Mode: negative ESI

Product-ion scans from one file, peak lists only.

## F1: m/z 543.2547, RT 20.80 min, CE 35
big peaks | 337.105
mid-size peaks | 355.118
small peaks | 193.050	338.109

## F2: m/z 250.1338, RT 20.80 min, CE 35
big peaks | 106.989	184.150	186.166	250.134
mid-size peaks | 79.963	80.971	124.017	142.135
small peaks | 168.154

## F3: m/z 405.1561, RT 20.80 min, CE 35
big peaks | 193.053
mid-size peaks | 170.089	175.041	185.114
small peaks | 194.057	229.108

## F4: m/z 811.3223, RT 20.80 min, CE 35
big peaks | 405.058

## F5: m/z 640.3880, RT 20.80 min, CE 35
big peaks | 464.340
mid-size peaks | 465.343
small peaks | 622.375

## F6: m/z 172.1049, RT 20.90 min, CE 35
big peaks | 156.002	156.988

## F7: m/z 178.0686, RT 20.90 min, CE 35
big peaks | 134.118
small peaks | 164.039

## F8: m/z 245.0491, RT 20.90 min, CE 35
big peaks | 165.066
small peaks | 166.033

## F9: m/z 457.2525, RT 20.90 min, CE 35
big peaks | 439.238
mid-size peaks | 193.055	281.204	389.220	440.242
small peaks | 175.043	263.192	274.978	281.169	367.999

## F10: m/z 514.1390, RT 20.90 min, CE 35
big peaks | 272.129
mid-size peaks | 241.002	273.132	434.182

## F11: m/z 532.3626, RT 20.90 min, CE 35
big peaks | 514.350
mid-size peaks | 338.302	356.314	357.298	464.280	465.292	472.336	515.354
small peaks | 193.054	226.203	320.290	339.306	355.283	356.285	396.313

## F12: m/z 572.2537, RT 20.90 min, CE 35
big peaks | 492.191
mid-size peaks | 369.174	394.268	395.117	395.242	395.272	396.117	396.246	396.275	397.023	452.211	491.192	493.099	493.195	504.186	514.139	515.285
small peaks | 393.264	397.259	504.108	505.104	512.287	525.201	525.379	526.206	527.221	553.295	572.254
